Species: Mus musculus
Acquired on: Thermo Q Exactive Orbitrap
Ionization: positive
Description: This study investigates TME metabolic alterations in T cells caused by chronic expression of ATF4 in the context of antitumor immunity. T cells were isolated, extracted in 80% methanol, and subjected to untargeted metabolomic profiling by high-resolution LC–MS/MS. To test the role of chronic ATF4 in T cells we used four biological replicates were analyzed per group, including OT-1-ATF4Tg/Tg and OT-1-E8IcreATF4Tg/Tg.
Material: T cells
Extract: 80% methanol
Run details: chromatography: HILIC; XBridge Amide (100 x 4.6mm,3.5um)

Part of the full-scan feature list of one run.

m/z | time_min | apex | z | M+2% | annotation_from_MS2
86.0963 | 1.66 | 3.7e6 | 1 | - |
84.0807 | 1.69 | 7.5e5 | - | - |
72.0808 | 1.72 | 1.5e6 | 1 | - |
81.0447 | 1.74 | 4.3e6 | - | - |
129.1023 | 1.94 | 6.1e5 | - | - |
79.9897 | 1.97 | 1.4e6 | - | - |
132.1019 | 2.20 | 4.4e7 | - | - | C6H14NO2+
81.0447 | 2.23 | 3.7e6 | - | - |
79.9897 | 2.31 | 1.5e6 | - | - |
104.1069 | 2.34 | 6.5e5 | 1 | - |
230.1397 | 2.40 | 2.3e6 | 1 | - |
81.0447 | 2.43 | 3.9e6 | - | - |
116.0706 | 2.43 | 6.8e5 | - | - |
95.0603 | 2.46 | 1.2e6 | - | - |
150.0582 | 2.48 | 1.2e6 | - | - | Methionine, C5H11NO2S [M+H]+
122.0811 | 2.48 | 8.1e5 | - | - |
124.0869 | 2.51 | 2.0e6 | - | - |
146.1650 | 2.51 | 1.4e6 | 1 | - | spermidine, C7H19N3 [M+H]+
125.0709 | 2.51 | 6.0e5 | - | - |
492.3233 | 2.68 | 7.1e6 | 1 | 5 |
83.0603 | 2.85 | 8.1e6 | - | - |
95.0604 | 2.85 | 1.1e6 | - | - |
654.3309 | 2.91 | 1.7e7 | 1 | 8 |
86.0964 | 2.91 | 2.1e6 | - | - |
675.2591 | 2.91 | 9.9e5 | 1 | - |
72.7025 | 2.91 | 7.0e5 | - | - |
637.3020 | 2.91 | 6.4e5 | 1 | - |
670.3262 | 2.97 | 1.1e6 | 1 | 9 |
680.4787 | 3.00 | 1.1e6 | 1 | 13 |
538.4444 | 3.00 | 9.1e5 | - | - |
409.2805 | 3.02 | 2.3e6 | 1 | - |
502.3164 | 3.02 | 1.9e6 | 1 | - |
399.2506 | 3.02 | 9.0e5 | - | - |
441.7881 | 3.02 | 8.8e5 | 2 | - |
392.2539 | 3.02 | 5.8e5 | - | - |
538.5198 | 3.05 | 2.8e6 | 1 | 6 |
393.3073 | 3.05 | 1.0e6 | - | - |
393.2858 | 3.08 | 4.2e8 | 1 | 3 |
768.5362 | 3.08 | 4.8e7 | 1 | 12 |
376.2587 | 3.08 | 4.5e7 | 1 | 2 |
414.2150 | 3.08 | 5.3e6 | 1 | - |
789.4657 | 3.08 | 3.0e6 | 1 | 14 |
85.3922 | 3.08 | 1.9e6 | - | - |
507.3542 | 3.08 | 1.3e6 | 1 | - |
398.2410 | 3.08 | 1.2e6 | - | - |
751.5093 | 3.08 | 1.1e6 | 1 | - |
85.3907 | 3.08 | 1.0e6 | - | - |
773.4914 | 3.08 | 9.7e5 | 1 | 15 |
85.5037 | 3.08 | 8.4e5 | - | - |
766.5574 | 3.10 | 1.9e6 | 1 | 19 |
428.3559 | 3.10 | 7.6e5 | 1 | - |
394.3522 | 3.10 | 6.4e5 | - | - |
599.3901 | 3.13 | 1.9e6 | 1 | - |
434.3125 | 3.13 | 1.5e6 | 1 | - |
173.1285 | 3.13 | 1.1e6 | 1 | - |
300.1988 | 3.13 | 6.8e5 | 2 | - |
235.1188 | 3.13 | 6.7e5 | - | - |
432.2379 | 3.16 | 2.5e7 | 1 | 4 |
166.0863 | 3.16 | 4.9e6 | - | - | C9H11NO2 [M+H]+
453.1671 | 3.16 | 4.7e6 | 1 | - |
372.2929 | 3.16 | 1.5e6 | - | - |
416.2131 | 3.16 | 1.2e6 | 1 | 10 |
473.2647 | 3.16 | 1.1e6 | - | - |
839.3380 | 3.16 | 8.3e5 | - | - |
335.2213 | 3.16 | 8.2e5 | - | - |
116.0706 | 3.16 | 6.6e5 | - | - | C5H10NO2+
83.0604 | 3.19 | 9.3e6 | - | - |
217.1547 | 3.19 | 1.3e6 | - | - |
479.3591 | 3.19 | 1.2e6 | - | - |
818.4099 | 3.19 | 9.4e5 | 1 | - |
404.2064 | 3.21 | 8.5e7 | 1 | 3 |
387.1803 | 3.21 | 1.5e7 | 1 | 3 |
425.1359 | 3.21 | 1.0e7 | 1 | 6 |
790.3779 | 3.21 | 2.9e6 | 1 | - |
811.3075 | 3.21 | 2.2e6 | 1 | 18 |
387.1926 | 3.21 | 2.0e6 | 1 | 25 |
445.2330 | 3.21 | 1.3e6 | 1 | 6 |
409.1617 | 3.21 | 1.1e6 | 1 | - |
267.1227 | 3.21 | 8.4e5 | - | - |
405.2211 | 3.21 | 8.2e5 | - | - |
309.2283 | 3.24 | 1.1e7 | 1 | 1 |
292.2018 | 3.24 | 5.9e6 | 1 | - |
330.1575 | 3.24 | 2.7e6 | 1 | 6 |
228.1958 | 3.24 | 1.4e6 | 1 | - |
350.2547 | 3.24 | 8.8e5 | 1 | - |
314.1838 | 3.24 | 7.5e5 | - | - |
667.4534 | 3.24 | 7.2e5 | 1 | - |
391.2702 | 3.27 | 6.5e6 | 1 | - |
374.2433 | 3.27 | 1.4e6 | 1 | - |
384.7721 | 3.27 | 8.9e5 | 2 | - |
337.2232 | 3.27 | 8.8e5 | - | - |
412.1992 | 3.27 | 7.1e5 | - | - |
415.2190 | 3.30 | 7.3e5 | - | - |
418.1857 | 3.30 | 6.6e5 | - | - |
420.2013 | 3.33 | 5.1e6 | 1 | 3 |
403.1747 | 3.33 | 1.1e6 | - | - |
441.1308 | 3.33 | 7.5e5 | 1 | - |
83.0604 | 3.38 | 8.9e6 | - | - |
81.0447 | 3.38 | 3.7e6 | - | - |
207.1590 | 3.38 | 1.0e6 | - | - |
224.1855 | 3.38 | 6.4e5 | - | - |
316.2115 | 3.41 | 2.5e6 | 1 | - |
419.1697 | 3.41 | 2.3e6 | 1 | 5 |
466.1751 | 3.47 | 8.3e6 | 1 | - |
233.1495 | 3.47 | 1.1e6 | - | - |
485.3583 | 3.50 | 2.9e6 | 1 | 5 |
436.1962 | 3.52 | 2.5e6 | 1 | 4 |
700.5705 | 3.52 | 2.0e6 | 1 | 12 |
166.0863 | 3.55 | 5.0e6 | - | - | C9H11NO2 [M+H]+
150.0583 | 3.55 | 1.2e6 | - | - | Methionine, C5H11NO2S [M+H]+
243.1828 | 3.58 | 1.3e6 | 2 | - |
95.0604 | 3.58 | 1.1e6 | - | - |
521.3350 | 3.58 | 8.9e5 | 1 | 31 |
474.2332 | 3.58 | 6.1e5 | - | - |
832.5842 | 3.64 | 1.3e6 | 1 | - |
83.0604 | 3.67 | 7.0e6 | - | - |
808.5833 | 3.67 | 4.7e6 | 1 | - |
370.4040 | 3.67 | 3.0e6 | 1 | - |
806.5683 | 3.67 | 2.1e6 | 1 | - |
836.6132 | 3.67 | 2.0e6 | 1 | - |
834.5993 | 3.67 | 2.0e6 | 1 | - |
794.6037 | 3.67 | 1.5e6 | 1 | - |
792.5881 | 3.67 | 6.4e5 | 1 | - |
782.5677 | 3.69 | 7.8e6 | 1 | - |
784.5830 | 3.69 | 6.9e6 | 1 | - |
810.5988 | 3.69 | 6.6e6 | 1 | - |
768.5881 | 3.69 | 2.4e6 | 1 | - |
770.6027 | 3.69 | 1.4e6 | 1 | - |
342.3728 | 3.69 | 1.2e6 | 1 | - |
780.5518 | 3.69 | 1.1e6 | 1 | - |
748.5260 | 3.69 | 1.1e6 | 1 | - |
796.6185 | 3.69 | 1.1e6 | 1 | - |
838.6283 | 3.69 | 9.7e5 | 1 | 20 |
786.5987 | 3.72 | 3.0e7 | 1 | - |
758.5676 | 3.72 | 2.4e7 | 1 | - |
744.5891 | 3.72 | 2.9e6 | 1 | - |
772.6191 | 3.72 | 2.3e6 | 1 | - |
772.5825 | 3.72 | 1.5e6 | 1 | - |
814.6302 | 3.72 | 1.3e6 | 1 | - |
756.5523 | 3.72 | 1.2e6 | 1 | - |
87.3991 | 3.72 | 1.2e6 | - | - |
84.2845 | 3.72 | 9.9e5 | - | - |
750.5408 | 3.72 | 8.7e5 | 1 | - |
760.5828 | 3.75 | 6.2e7 | 1 | 13 |
746.6045 | 3.75 | 1.2e7 | 1 | 13 |
718.5733 | 3.75 | 5.0e6 | 1 | - |
314.3415 | 3.75 | 3.8e6 | 1 | - |
746.5685 | 3.75 | 2.7e6 | 1 | 16 |
84.5085 | 3.75 | 2.6e6 | - | - |
724.5267 | 3.75 | 1.6e6 | 1 | 20 |
84.5072 | 3.75 | 1.3e6 | - | - |
84.6200 | 3.75 | 1.2e6 | - | - |
87.3976 | 3.75 | 6.2e5 | - | - |
732.5530 | 3.78 | 3.8e7 | 1 | - |
734.5670 | 3.78 | 1.3e7 | 1 | 10 |
730.5375 | 3.78 | 3.7e6 | 1 | - |
81.3939 | 3.78 | 1.6e6 | - | - |
768.5514 | 3.78 | 1.4e6 | 1 | 19 |
416.2277 | 3.78 | 1.2e6 | 1 | - |
774.5974 | 3.78 | 1.2e6 | 1 | 18 |
752.5567 | 3.78 | 1.1e6 | 1 | 24 |
81.3925 | 3.78 | 8.2e5 | - | - |
81.5054 | 3.78 | 6.7e5 | - | - |
740.5217 | 3.78 | 6.4e5 | 1 | - |
766.5362 | 3.78 | 5.8e5 | 1 | - |
706.5370 | 3.81 | 1.7e7 | 1 | 10 |
704.5216 | 3.81 | 5.6e6 | 1 | - |
678.5056 | 3.81 | 4.5e6 | 1 | 8 |
720.5875 | 3.81 | 2.5e6 | 1 | 12 |
692.5574 | 3.81 | 1.9e6 | 1 | 11 |
718.5369 | 3.81 | 1.8e6 | 1 | - |
774.6342 | 3.81 | 1.7e6 | 1 | 13 |
744.5527 | 3.81 | 1.4e6 | 1 | - |
702.5411 | 3.81 | 1.2e6 | 1 | - |
720.5512 | 3.81 | 9.0e5 | 1 | - |
716.5218 | 3.81 | 7.7e5 | 1 | - |
78.5033 | 3.81 | 6.8e5 | - | - |
692.5212 | 3.81 | 5.9e5 | 1 | - |
286.3104 | 3.83 | 9.8e5 | - | - |
496.3400 | 3.86 | 5.2e6 | 1 | - |
703.5737 | 3.86 | 4.2e6 | 1 | 13 |
256.2999 | 3.86 | 3.1e6 | 1 | - |
285.3345 | 3.86 | 2.8e6 | - | - |
524.3715 | 3.86 | 2.3e6 | 1 | - |
522.3557 | 3.86 | 2.0e6 | 1 | - |
309.1266 | 3.86 | 1.4e6 | 1 | - |
230.2478 | 3.86 | 1.4e6 | 1 | - |
270.3156 | 3.86 | 1.2e6 | - | - |
251.1278 | 3.86 | 1.2e6 | 1 | - |
432.2801 | 3.86 | 1.1e6 | 1 | - |
476.3067 | 3.86 | 1.1e6 | 1 | - |
388.2539 | 3.86 | 1.1e6 | 1 | - |
530.2881 | 3.86 | 1.0e6 | 1 | - |
585.3745 | 3.86 | 9.9e5 | - | - |
482.3605 | 3.86 | 9.2e5 | 1 | - |
494.3244 | 3.86 | 8.8e5 | - | - |
344.2275 | 3.86 | 8.4e5 | 1 | - |
520.3328 | 3.86 | 7.5e5 | - | - |
244.1907 | 3.86 | 7.2e5 | - | - |
362.7589 | 3.86 | 7.1e5 | - | - |
790.5597 | 3.86 | 7.0e5 | 1 | - |
409.1832 | 3.86 | 6.5e5 | - | - |
453.2095 | 3.86 | 6.2e5 | - | - |
564.3588 | 3.86 | 6.1e5 | - | - |
118.0863 | 3.94 | 9.0e6 | - | - | C5H12NO2+
133.1052 | 3.94 | 2.9e6 | - | - |
81.0447 | 4.00 | 2.9e6 | - | - |
166.0862 | 4.03 | 4.8e6 | - | - | C9H12NO2+
122.0812 | 4.16 | 1.0e6 | - | - |
150.0583 | 4.19 | 1.3e6 | - | - | Methionine, C5H11NO2S [M+H]+
83.0603 | 4.25 | 7.4e6 | - | - |
64.0159 | 4.28 | 8.7e5 | - | - |
132.1018 | 4.31 | 4.4e7 | - | - | C6H14NO2+
83.0604 | 4.31 | 6.7e6 | - | - |
81.0447 | 4.31 | 3.0e6 | - | - |
166.0861 | 4.33 | 5.4e6 | - | - | C9H12NO2+
86.0964 | 4.33 | 1.9e6 | - | - |
124.0869 | 4.36 | 7.8e5 | 1 | - |
123.0552 | 4.45 | 1.4e6 | 1 | - | C6H6N2O [M+H]+
83.0604 | 4.50 | 6.7e6 | - | - |
136.9400 | 4.50 | 1.0e6 | - | - |
83.0603 | 4.65 | 7.2e6 | - | - |
81.0447 | 4.65 | 3.4e6 | - | - |
136.9400 | 4.65 | 9.7e5 | - | - |
122.0811 | 4.68 | 1.1e6 | - | - |
122.0811 | 4.79 | 1.1e6 | - | - |
95.0603 | 4.82 | 1.1e6 | - | - |
81.0447 | 4.85 | 3.7e6 | - | - |
166.0861 | 4.93 | 5.2e6 | - | - | C9H11NO2 [M+H]+
150.0582 | 4.93 | 1.3e6 | - | - | Methionine, C5H11NO2S [M+H]+
122.0811 | 4.93 | 1.2e6 | - | - |
393.1725 | 5.07 | 6.8e6 | 1 | - |
95.0603 | 5.13 | 9.8e5 | - | - |
83.0603 | 5.16 | 7.1e6 | - | - |
205.1545 | 5.19 | 1.9e6 | 1 | - |
81.0447 | 5.24 | 3.5e6 | - | - |
122.0811 | 5.30 | 1.1e6 | - | - |
95.0603 | 5.30 | 9.8e5 | - | - |
284.3307 | 5.33 | 6.1e5 | 1 | - |
136.9400 | 5.47 | 1.3e6 | - | - |
130.0863 | 5.47 | 7.0e5 | 1 | - |
86.0964 | 5.50 | 1.7e6 | - | - |
81.0447 | 5.55 | 3.2e6 | - | - |
122.0811 | 5.58 | 1.2e6 | - | - |
72.0808 | 5.58 | 7.8e5 | - | - |
208.1541 | 5.67 | 1.8e6 | 1 | - |
83.0603 | 5.70 | 6.7e6 | - | - |
130.1591 | 5.75 | 1.2e6 | 1 | - |
136.9400 | 5.81 | 1.3e6 | - | - |
230.1397 | 5.81 | 6.2e5 | - | - |
146.1650 | 5.84 | 2.7e6 | - | - | spermidine, C7H19N3 [M+H]+
150.0582 | 5.84 | 1.3e6 | - | - | Methionine, C5H11NO2S [M+H]+
122.0811 | 5.84 | 1.2e6 | - | - |
120.9662 | 5.84 | 8.5e5 | - | - |
105.0423 | 5.84 | 8.4e5 | 1 | - |
125.0709 | 5.84 | 6.5e5 | - | - |
79.9897 | 5.87 | 1.6e6 | - | - |
441.3315 | 5.87 | 9.3e5 | 1 | - |
64.0159 | 5.87 | 7.7e5 | - | - |
221.1694 | 5.87 | 6.3e5 | 2 | - |
130.1591 | 5.95 | 6.9e5 | - | - |
81.0447 | 5.98 | 2.9e6 | - | - |
146.1650 | 6.01 | 3.1e6 | 1 | - | spermidine, C7H19N3 [M+H]+
136.9400 | 6.01 | 1.3e6 | - | - |
122.0811 | 6.01 | 1.3e6 | 1 | - |
81.0447 | 6.04 | 2.8e6 | - | - |
116.0706 | 6.04 | 6.1e5 | - | - |
190.1435 | 6.10 | 9.9e5 | 1 | 2 |
150.0582 | 6.12 | 1.4e6 | - | - | Methionine, C5H11NO2S [M+H]+
378.3332 | 6.12 | 6.2e5 | 1 | - |
122.0811 | 6.18 | 1.2e6 | - | - |
72.0808 | 6.18 | 7.9e5 | - | - |
124.0869 | 6.21 | 2.0e6 | 1 | - |
95.0603 | 6.21 | 7.8e5 | - | - |
200.1643 | 6.21 | 6.0e5 | 1 | - |
83.0603 | 6.24 | 6.2e6 | - | - |
64.0159 | 6.24 | 9.4e5 | 1 | - |
171.1489 | 6.29 | 2.1e7 | 1 | - |
166.0861 | 6.29 | 5.9e6 | - | - | C9H11NO2 [M+H]+
122.0811 | 6.32 | 1.1e6 | - | - |
95.0603 | 6.41 | 8.0e5 | - | - |
300.2773 | 6.52 | 5.0e6 | 2 | - |
150.0582 | 6.52 | 1.5e6 | - | - | Methionine, C5H11NO2S [M+H]+
599.5475 | 6.52 | 1.0e6 | 1 | - |
114.0662 | 6.52 | 6.9e5 | - | - |
166.0862 | 6.55 | 5.7e6 | - | - | C9H11NO2 [M+H]+
202.1800 | 6.58 | 6.5e6 | 1 | - |
393.2855 | 6.58 | 1.0e6 | 1 | - |
173.1284 | 6.69 | 6.1e5 | - | - |
150.0583 | 6.75 | 1.4e6 | - | - | Methionine, C5H11NO2S [M+H]+
83.0603 | 6.78 | 5.2e6 | - | - |
179.0404 | 6.86 | 1.0e6 | - | - |
713.0651 | 6.89 | 5.3e6 | 1 | 79 |
711.0681 | 6.89 | 4.6e6 | 1 | - |
717.0593 | 6.89 | 2.4e6 | 1 | 42 |
709.0711 | 6.89 | 2.2e6 | 1 | - |
177.0434 | 6.89 | 1.1e6 | - | - |
338.0497 | 6.89 | 6.0e5 | - | - |
130.0499 | 6.98 | 1.4e6 | 1 | - |
302.1956 | 7.09 | 2.6e6 | 1 | 2 |
95.0603 | 7.12 | 6.5e5 | - | - |
150.1123 | 7.26 | 4.9e6 | 1 | - |
81.0447 | 7.26 | 2.2e6 | - | - |
220.1176 | 7.26 | 7.2e5 | 1 | - | C9H18NO5+
232.1540 | 7.32 | 3.0e6 | 1 | - |
393.2852 | 7.32 | 6.6e5 | 1 | - |
434.3116 | 7.32 | 6.1e5 | 1 | - |
146.1650 | 7.40 | 7.5e6 | - | - | spermidine, C7H19N3 [M+H]+
166.0861 | 7.43 | 6.7e6 | - | - | C9H11NO2 [M+H]+
79.9897 | 7.43 | 2.1e6 | - | - |
112.8957 | 7.43 | 6.4e5 | - | - |
136.9400 | 7.46 | 1.5e6 | 1 | - |
181.0282 | 7.46 | 8.4e5 | 1 | - |
165.0508 | 7.46 | 5.8e5 | 1 | 12 |
79.9896 | 7.51 | 1.9e6 | - | - |
83.0604 | 7.68 | 4.8e6 | - | - |
146.1650 | 7.77 | 1.1e7 | - | - | spermidine, C7H19N3 [M+H]+
72.0808 | 7.77 | 8.4e5 | - | - |
132.1018 | 7.80 | 5.2e7 | 1 | - | C6H14NO2+
86.0964 | 7.80 | 2.3e6 | - | - |
122.0811 | 7.80 | 7.6e5 | - | - |
259.2383 | 7.83 | 9.4e5 | 2 | - |
158.1538 | 7.88 | 1.2e7 | 1 | - |
123.0552 | 7.88 | 6.2e5 | - | - | C6H6N2O [M+H]+
255.2063 | 7.91 | 7.1e5 | 1 | - |
116.0706 | 7.94 | 6.7e5 | - | - | C5H10NO2+
150.0582 | 7.97 | 1.8e6 | - | - | Methionine, C5H11NO2S [M+H]+
90.0549 | 7.97 | 1.3e6 | - | - |
218.1384 | 7.97 | 6.2e5 | 1 | - |
199.1803 | 8.00 | 4.1e6 | 1 | - |
122.0963 | 8.00 | 7.1e5 | 1 | - | C8H12N+
185.1646 | 8.05 | 3.6e7 | 1 | 1 |
83.0603 | 8.05 | 5.6e6 | - | - |
302.2431 | 8.05 | 1.7e6 | 1 | - |
74.0964 | 8.14 | 3.0e6 | 1 | - |
150.0581 | 8.17 | 2.1e6 | - | - | Methionine, C5H11NO2S [M+H]+
118.0862 | 8.19 | 2.2e7 | 1 | - | C5H12NO2+
162.0759 | 8.19 | 9.0e5 | 1 | - |
156.0419 | 8.19 | 8.2e5 | - | - |
176.1392 | 8.25 | 4.3e6 | 1 | - |
119.0895 | 8.28 | 9.9e5 | 1 | - |
134.1174 | 8.31 | 3.1e6 | 1 | - |
290.2433 | 8.36 | 7.1e5 | 1 | - |
173.1647 | 8.39 | 1.5e7 | 1 | - |
124.0869 | 8.45 | 1.4e6 | - | - |
64.0159 | 8.45 | 1.2e6 | - | - |
258.1696 | 8.45 | 1.1e6 | 1 | - |
203.2228 | 8.45 | 7.6e5 | - | - |
185.1646 | 8.48 | 7.4e6 | 1 | - |
147.1683 | 8.48 | 1.1e6 | 1 | - |
146.1650 | 8.51 | 1.4e7 | 1 | - | spermidine, C7H19N3 [M+H]+
182.0810 | 8.51 | 6.6e5 | 1 | - | C9H12NO3+
239.1056 | 8.53 | 9.5e6 | 1 | 4 |
277.0613 | 8.56 | 9.9e5 | 1 | 10 |
86.0964 | 8.59 | 2.2e6 | - | - |
72.0808 | 8.59 | 9.3e5 | - | - |
204.1228 | 8.62 | 5.3e6 | 1 | 1 | Acetylcarnitine, C9H17NO4 [M+H]+
126.0218 | 8.65 | 4.7e7 | 1 | 4 |
163.9776 | 8.65 | 2.0e6 | - | - |
148.0036 | 8.65 | 1.8e6 | - | - |
127.0251 | 8.65 | 1.0e6 | - | - |
143.0483 | 8.67 | 5.4e6 | 1 | 4 |
167.0483 | 8.67 | 3.1e6 | 1 | 4 |
251.0362 | 8.67 | 2.7e6 | 1 | 8 |
241.0848 | 8.73 | 1.2e6 | 1 | 5 |
123.0552 | 8.76 | 7.2e5 | - | - | C6H6N2O [M+H]+
116.0706 | 8.79 | 5.3e7 | 1 | - | C5H10NO2+
117.0739 | 8.79 | 3.3e6 | 1 | - |
70.0652 | 8.87 | 1.4e6 | 1 | - |
229.1543 | 8.93 | 1.3e6 | 1 | - |
64.0159 | 8.93 | 1.2e6 | - | - |
198.2088 | 8.93 | 8.0e5 | 2 | - |
90.0913 | 8.93 | 6.7e5 | 1 | - |
83.0603 | 8.96 | 5.0e6 | - | - |
200.1755 | 8.96 | 3.1e6 | 1 | - |
106.0862 | 8.99 | 1.7e6 | - | - |
123.0552 | 8.99 | 6.4e5 | - | - | C6H6N2O [M+H]+
83.0604 | 9.01 | 4.1e6 | - | - |
106.0862 | 9.04 | 1.1e7 | - | - |
104.1069 | 9.04 | 2.8e6 | - | - |
136.9400 | 9.07 | 1.1e6 | 1 | - |
120.9661 | 9.07 | 8.2e5 | - | - |
105.0423 | 9.10 | 1.0e6 | 1 | - |
104.1069 | 9.13 | 1.0e7 | - | - |
211.1649 | 9.15 | 3.6e6 | 1 | - |
86.0963 | 9.18 | 2.1e6 | - | - |
285.2167 | 9.18 | 7.6e5 | 1 | - |
106.0862 | 9.24 | 1.6e7 | 1 | - |
107.0895 | 9.24 | 7.0e5 | 1 | - |
123.0552 | 9.30 | 7.1e5 | - | - | C6H6N2O [M+H]+
104.1069 | 9.35 | 1.8e7 | 1 | - |
105.1103 | 9.35 | 1.0e6 | 1 | - |
120.9661 | 9.35 | 7.8e5 | 1 | - |
81.0447 | 9.50 | 1.9e6 | - | - |
79.9896 | 9.50 | 1.7e6 | - | - |
83.0603 | 9.52 | 4.9e6 | - | - |
64.0159 | 9.52 | 1.2e6 | - | - |
90.0549 | 9.67 | 4.2e6 | - | - |
110.0270 | 9.69 | 4.3e6 | 1 | 4 |
86.0963 | 9.69 | 2.2e6 | - | - |
